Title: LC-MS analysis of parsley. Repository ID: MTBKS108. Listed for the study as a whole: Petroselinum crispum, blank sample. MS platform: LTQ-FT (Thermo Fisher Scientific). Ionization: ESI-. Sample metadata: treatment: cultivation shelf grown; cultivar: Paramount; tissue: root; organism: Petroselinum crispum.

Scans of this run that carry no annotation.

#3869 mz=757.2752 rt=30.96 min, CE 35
# ABUNDANT, >50%
329.181 427.313
# LOW ABUNDANCE, <15%
295.194 411.109 594.996 695.428 706.939 740.411

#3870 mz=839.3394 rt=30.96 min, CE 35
# ABUNDANT, >50%
808.476 809.637 821.214
# LESS ABUNDANT, 15-50%
331.849 382.442 392.415 411.343 491.099 525.309 528.291 561.492 566.411 659.344 663.463 667.414 686.493 705.465 711.169 771.519 776.149 795.207 803.216 805.121
# LOW ABUNDANCE, <15%
294.268 412.213 413.126 421.285 508.263 517.306 603.422 677.193 700.332 723.859 774.347 774.985 794.406

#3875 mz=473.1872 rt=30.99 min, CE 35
# ABUNDANT, >50%
427.280 428.246
# LESS ABUNDANT, 15-50%
429.977
# LOW ABUNDANCE, <15%
171.888 178.986 253.996 262.082 272.171 305.988 342.286 345.272 354.038 366.039 381.987 384.097 397.962 399.927 411.340 455.554 456.333

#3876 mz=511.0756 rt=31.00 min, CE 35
# ABUNDANT, >50%
373.224
# LESS ABUNDANT, 15-50%
465.174
# LOW ABUNDANCE, <15%
166.957 329.118 464.509 466.177 467.072

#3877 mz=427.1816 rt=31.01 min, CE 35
# ABUNDANT, >50%
265.212 295.130
# LESS ABUNDANT, 15-50%
160.934 247.066
# LOW ABUNDANCE, <15%
125.039 131.105 149.116 158.972 203.027 221.156 233.170 241.083 275.087 293.073 297.926 381.096 383.244 385.432 391.233

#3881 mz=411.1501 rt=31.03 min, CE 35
# ABUNDANT, >50%
174.948 235.066 393.208 394.270
# LESS ABUNDANT, 15-50%
156.979 161.050 236.177 349.199 351.293 352.220
# LOW ABUNDANCE, <15%
128.861 130.006 130.919 137.077 142.989 158.078 159.061 162.057 176.083 201.154 217.180 241.044 242.090 275.120 276.965 279.287 280.090 293.238 294.130 305.140 306.151 332.238 335.188 367.285 368.261 375.269

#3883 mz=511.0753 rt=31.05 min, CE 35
# ABUNDANT, >50%
373.154
# LESS ABUNDANT, 15-50%
465.198
# LOW ABUNDANCE, <15%
166.840 329.239 403.154 433.326 464.270 466.286 467.179 493.235

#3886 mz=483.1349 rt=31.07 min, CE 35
# ABUNDANT, >50%
439.251
# LOW ABUNDANCE, <15%
158.999 341.178 465.358

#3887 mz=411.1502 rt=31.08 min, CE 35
# ABUNDANT, >50%
235.120 351.296 393.218 394.242
# LESS ABUNDANT, 15-50%
156.889 161.094 175.033 176.050 236.128 349.177 350.210 352.313
# LOW ABUNDANCE, <15%
128.974 131.933 138.945 158.991 162.185 167.030 217.145 234.006 242.060 275.334 276.144 279.156 286.017 293.152 294.171 305.936 319.847 331.014 337.149 366.086 368.211 376.246 395.293 403.231

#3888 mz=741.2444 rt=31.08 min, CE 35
# ABUNDANT, >50%
427.287
# LOW ABUNDANCE, <15%
295.064 313.056 325.111 329.322 405.189 411.362 511.176 525.363 555.276 602.169 625.187 653.317 656.637 662.328 679.706 687.429 697.272 708.338 717.769 723.227

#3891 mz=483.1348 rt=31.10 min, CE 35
# ABUNDANT, >50%
439.270

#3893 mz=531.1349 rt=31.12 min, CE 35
# ABUNDANT, >50%
193.013
# LOW ABUNDANCE, <15%
148.962 178.004 337.251 369.226 485.319 495.456

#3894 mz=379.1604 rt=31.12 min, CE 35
# ABUNDANT, >50%
333.211
# LOW ABUNDANCE, <15%
199.174 216.967 240.953 361.308 363.315

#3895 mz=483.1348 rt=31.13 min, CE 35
# ABUNDANT, >50%
440.204
# LESS ABUNDANT, 15-50%
439.216
# LOW ABUNDANCE, <15%
159.123 321.137 341.343 465.222 466.194

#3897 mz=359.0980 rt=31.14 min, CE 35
# ABUNDANT, >50%
313.059
# LOW ABUNDANCE, <15%
341.125

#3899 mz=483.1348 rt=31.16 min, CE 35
# ABUNDANT, >50%
439.258 440.295
# LOW ABUNDANCE, <15%
159.082 321.147 338.995 341.100 465.328 466.350

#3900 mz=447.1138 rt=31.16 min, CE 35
# ABUNDANT, >50%
315.095
# LESS ABUNDANT, 15-50%
150.969 151.945 161.047 162.968 177.038 179.012 207.142 271.111 429.210
# LOW ABUNDANCE, <15%
131.142 133.049 133.958 134.948 152.988 159.161 164.850 175.143 181.054 186.985 190.932 193.032 195.094 205.047 218.967 225.033 237.042 253.068 261.143 278.176 297.257 309.328 326.653 385.311 401.049 403.248

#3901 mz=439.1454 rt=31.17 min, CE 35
# ABUNDANT, >50%
335.171
# LESS ABUNDANT, 15-50%
241.094 353.059 379.270 395.120 421.228
# LOW ABUNDANCE, <15%
142.934 157.031 161.131 175.036 195.196 196.988 202.986 221.142 231.004 256.910 261.076 272.138 291.037 299.244 300.116 317.147 321.208 323.339 360.063 363.211 375.103 376.411 377.206 391.373 392.270 393.302 394.140 397.110 403.199 420.027

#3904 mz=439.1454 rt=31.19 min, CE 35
# ABUNDANT, >50%
335.156
# LESS ABUNDANT, 15-50%
175.064 221.106 240.998 379.257 421.270
# LOW ABUNDANCE, <15%
157.056 161.074 165.081 195.008 197.113 211.093 255.299 258.123 274.169 291.153 299.203 317.179 321.156 333.071 351.094 352.344 353.241 375.251 376.215 377.341 380.406 390.942 392.350 393.241 394.208 395.184 397.303 403.301 407.177 420.044

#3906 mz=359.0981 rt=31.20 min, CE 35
# ABUNDANT, >50%
313.084
# LOW ABUNDANCE, <15%
150.957 179.220 197.030 239.051 315.187 337.694 339.945 341.053

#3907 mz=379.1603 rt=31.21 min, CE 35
# ABUNDANT, >50%
333.210
# LOW ABUNDANCE, <15%
199.125 217.182 240.891 267.224 347.309 361.252

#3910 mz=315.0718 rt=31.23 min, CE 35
# ABUNDANT, >50%
152.927
# LOW ABUNDANCE, <15%
109.044 195.091 253.036 269.052 271.191 297.160

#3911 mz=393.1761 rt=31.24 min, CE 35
# ABUNDANT, >50%
347.227
# LOW ABUNDANCE, <15%
143.060 161.135 179.015 213.239 241.052 267.271 277.107 283.052 303.094 304.967 305.964 348.949 351.325 357.065 374.800

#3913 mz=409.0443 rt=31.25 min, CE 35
# ABUNDANT, >50%
241.086
# LOW ABUNDANCE, <15%
363.128 391.261

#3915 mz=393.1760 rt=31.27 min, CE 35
# ABUNDANT, >50%
347.297
# LOW ABUNDANCE, <15%
161.092 179.019 198.996 231.140 235.083 241.003 246.873 267.069 272.155 283.066 305.265 306.129 313.080 318.947 333.254 349.142 350.090 357.325 359.172 375.088

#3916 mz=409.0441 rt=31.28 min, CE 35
# ABUNDANT, >50%
240.971
# LOW ABUNDANCE, <15%
363.301 391.215

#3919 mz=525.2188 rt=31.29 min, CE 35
# ABUNDANT, >50%
479.310 481.295
# LESS ABUNDANT, 15-50%
359.158 363.161 410.442 419.230 488.848 499.841 506.843 507.504 508.527
# LOW ABUNDANCE, <15%
175.011 177.009 185.226 283.339 309.162 312.000 320.839 329.288 345.022 349.252 357.079 360.176 371.255 396.239 397.448 404.264 433.696 439.229 445.386 448.868 463.323 465.547 478.256 493.594 515.895

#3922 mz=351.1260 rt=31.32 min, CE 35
# ABUNDANT, >50%
189.109 289.130 291.217
# LESS ABUNDANT, 15-50%
261.185 277.124 333.111
# LOW ABUNDANCE, <15%
138.068 143.104 170.098 170.964 182.991 183.926 213.128 216.059 231.185 240.997 247.124 259.227 267.145 303.158 305.154 306.297 307.075 315.155 321.189

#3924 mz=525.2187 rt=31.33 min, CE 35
# ABUNDANT, >50%
479.338 506.897
# LESS ABUNDANT, 15-50%
255.084 363.215 396.081 481.234 482.692 505.307 507.540
# LOW ABUNDANCE, <15%
224.826 237.188 290.990 301.011 308.993 311.132 323.108 329.295 349.344 359.157 361.064 366.885 374.189 383.341 395.300 422.849 425.469 439.267 445.542 451.157 453.235 456.247 461.336 465.470 477.459 482.021 489.239

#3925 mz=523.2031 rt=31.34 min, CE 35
# ABUNDANT, >50%
505.354
# LESS ABUNDANT, 15-50%
437.312 463.259 477.295
# LOW ABUNDANCE, <15%
199.149 235.092 245.084 275.211 283.193 291.200 297.263 308.150 319.047 325.044 334.157 342.264 343.256 347.131 361.401 377.397 395.057 417.427 425.345 429.054 443.419 460.296 461.332 474.508 479.124 487.287 493.244 504.723 506.699
